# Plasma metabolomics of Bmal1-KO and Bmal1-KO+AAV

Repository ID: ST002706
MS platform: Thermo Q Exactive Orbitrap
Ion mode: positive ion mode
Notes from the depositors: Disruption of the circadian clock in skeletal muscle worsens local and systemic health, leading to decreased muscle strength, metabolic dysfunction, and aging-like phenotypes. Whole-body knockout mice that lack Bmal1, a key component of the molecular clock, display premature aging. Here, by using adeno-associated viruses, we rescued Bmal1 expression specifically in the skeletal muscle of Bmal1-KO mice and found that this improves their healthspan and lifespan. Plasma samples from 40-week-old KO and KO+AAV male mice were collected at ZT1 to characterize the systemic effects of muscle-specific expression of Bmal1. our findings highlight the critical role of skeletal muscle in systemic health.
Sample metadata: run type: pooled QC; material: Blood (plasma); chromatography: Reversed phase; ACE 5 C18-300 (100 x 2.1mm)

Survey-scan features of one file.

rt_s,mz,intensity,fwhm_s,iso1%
144,111.517,3.0e4,2,-
144,229.496,2.5e4,1,-
144,104.043,1.9e5,4,-
144,226.967,9.0e4,3,-
144,102.531,4.4e4,1,-
144,111.021,3.4e4,2,-
144,220.976,3.3e4,2,-
144,226.000,3.0e4,2,-
144,114.073,2.9e4,19,-
144,191.953,2.7e4,1,-
144,212.943,2.6e4,3,-
145,202.985,5.8e4,4,-
145,225.969,5.3e4,2,-
145,239.016,4.9e4,2,-
145,167.011,4.4e4,3,-
145,185.022,3.4e4,2,-
145,74.061,2.9e4,1,-
145,76.048,2.7e4,1,-
145,339.031,4.7e4,4,-
145,214.989,5.5e4,3,-
145,186.974,5.0e4,4,-
145,334.983,4.1e4,3,-
145,123.059,5.4e4,1,-
145,151.026,5.2e4,1,-
145,101.096,4.6e4,1,-
145,315.060,2.6e4,1,-
146,104.927,1.1e5,1,-
146,331.034,7.8e4,2,-
146,413.264,7.3e4,5,-
146,135.101,6.9e4,22,-
146,336.981,6.5e4,4,-
146,337.042,5.8e4,1,-
146,151.506,1.1e5,2,-
146,224.110,1.0e5,2,-
146,85.065,8.5e4,2,-
146,475.059,8.0e4,4,-
146,308.990,7.6e4,3,-
146,263.974,6.9e4,2,-
146,319.009,6.4e4,2,-
146,81.001,5.7e4,4,-
146,323.995,2.1e5,6,-
146,267.068,2.1e5,4,-
146,193.019,1.9e5,7,-
146,300.009,1.9e5,5,-
146,235.990,3.3e4,1,-
146,278.102,2.2e4,1,-
146,271.040,1.4e5,5,-
146,330.041,1.0e5,3,-
146,423.056,8.3e4,1,-
146,368.992,3.7e4,5,-
146,199.045,1.5e5,3,-
146,115.112,1.0e5,23,-
146,167.022,8.6e4,3,-
146,95.086,8.3e4,4,-
146,203.542,8.1e4,3,-
147,179.004,2.0e5,7,-
147,163.027,1.6e5,5,-
147,85.029,1.2e5,4,-
147,113.096,8.8e4,9,-
147,99.996,3.1e4,2,-
147,97.101,1.0e5,2,-
147,109.032,1.0e5,2,-
147,204.038,9.3e4,2,-
147,71.050,5.0e4,4,-
147,83.050,4.2e4,3,-
147,97.029,1.8e5,90,-
147,99.044,1.3e5,19,-
147,136.021,9.2e4,296,-
147,291.999,5.1e4,2,-
147,338.978,4.8e4,4,-
147,135.030,2.0e5,4,-
147,73.065,1.8e5,4,-
147,297.009,1.4e5,1,-
147,113.060,1.4e5,4,-
147,88.026,1.2e5,2,-
147,290.005,9.1e4,3,-
147,353.020,4.8e4,4,-
147,149.059,3.3e4,2,-
147,83.061,1.8e5,7,-
147,111.117,1.5e5,318,-
147,176.966,1.2e5,5,-
147,81.070,1.0e5,2,-
147,217.969,9.9e4,2,-
147,290.999,5.1e4,5,-
147,79.002,4.3e4,3,-
147,180.962,3.0e4,2,-
148,251.034,1.8e5,5,-
148,267.056,1.5e5,3,-
148,153.003,1.3e5,3,-
148,103.076,8.9e4,3,-
148,212.977,4.7e4,3,-
148,89.060,1.6e5,5,-
148,129.127,1.5e5,210,-
148,103.039,1.1e5,37,-
148,97.065,9.2e4,2,-
148,75.027,8.6e4,1,-
148,287.007,4.0e4,4,-
148,134.532,2.1e5,4,-
148,143.520,1.1e5,2,-
148,212.990,4.1e4,7,-
148,73.029,2.6e4,3,-
148,313.061,1.5e5,5,-
148,289.050,1.4e5,5,-
148,83.086,8.1e4,16,-
148,235.980,5.3e4,7,-
149,194.977,2.0e5,8,-
149,192.023,1.5e5,8,-
149,88.026,7.8e4,1,-
149,107.062,6.6e4,2,-
149,86.060,5.4e4,5,-
149,71.086,2.9e4,2,-
149,294.003,1.1e5,5,-
149,141.071,8.5e4,4,-
149,229.496,2.6e4,2,-
149,149.508,8.4e4,2,-
149,334.982,6.0e4,1,-
149,152.506,6.6e4,4,-
149,221.974,6.2e4,8,-
149,165.016,1.3e5,4,-
149,178.966,9.4e4,3,-
149,331.034,5.6e4,3,-
149,217.987,5.4e4,4,-
149,101.514,5.4e4,1,-
149,90.006,4.1e4,1,-
150,239.088,9.1e4,11,-
150,111.021,5.6e4,4,-
150,337.042,4.0e4,2,-
150,319.979,5.7e4,1,-
150,339.031,3.7e4,1,-
150,226.967,8.6e4,5,-
150,319.010,6.3e4,3,-
150,99.011,1.8e5,4,-
150,193.969,1.3e5,5,-
150,225.969,6.8e4,5,-
150,186.974,6.4e4,3,-
150,239.015,5.0e4,4,-
150,274.121,4.5e4,4,-
150,220.976,2.9e4,5,-
150,102.531,6.0e4,3,-
150,519.138,5.0e4,228,-
150,185.022,4.2e4,5,-
150,143.023,2.8e4,1,-
150,355.069,2.5e4,2,-
151,214.989,5.5e4,4,-
151,167.011,5.0e4,5,-
151,202.985,5.0e4,4,-
151,219.968,3.8e4,4,-
151,218.981,3.0e4,3,-
151,108.017,1.2e5,6,-
151,111.517,5.1e4,4,-
151,212.943,2.6e4,6,-
151,187.959,2.2e4,2,-
151,193.034,2.2e4,8,-
151,135.117,5.9e4,215,-
151,191.953,3.2e4,3,-
151,225.010,3.1e4,8,-
151,157.045,2.7e4,11,-
151,242.993,2.9e4,2,-
151,122.027,2.9e4,5,-
152,175.023,4.0e4,12,-
152,74.061,2.9e4,10,-
152,177.014,2.1e4,3,-
153,115.039,3.0e4,214,-
153,142.961,2.1e4,3,-
153,101.096,4.4e4,207,-
153,107.070,3.4e4,10,-
153,105.004,7.9e4,8,-
153,139.002,2.9e4,11,-
153,157.013,2.8e4,4,-
153,80.050,2.8e4,10,-
153,100.040,2.4e4,10,-
153,126.998,2.3e4,4,-
153,115.112,9.2e4,250,-
153,79.055,3.8e4,202,-
153,108.081,2.7e4,13,-
154,291.950,2.8e4,23,-
154,137.096,2.7e4,232,-
155,88.525,2.9e4,8,-
156,100.033,3.0e4,11,-
156,173.079,2.8e4,10,-
156,157.083,1.8e5,7,9
157,271.262,2.1e4,8,-
158,158.040,3.1e4,10,-
158,91.028,2.8e4,3,-
158,105.070,2.7e4,7,-
158,128.107,2.2e4,12,-
159,108.053,3.2e4,11,-
159,81.521,2.3e4,8,-
159,76.040,2.1e4,10,-
159,86.993,5.1e4,195,-
159,107.086,4.1e4,233,-
159,167.143,2.8e4,5,-
159,167.069,2.7e4,11,-
159,149.044,2.4e4,9,-
159,257.146,1.7e5,8,-
159,117.055,4.9e4,220,-
159,131.070,3.1e4,11,-
159,127.039,3.0e4,11,-
159,79.520,2.6e4,2,-
159,186.128,2.6e4,3,-
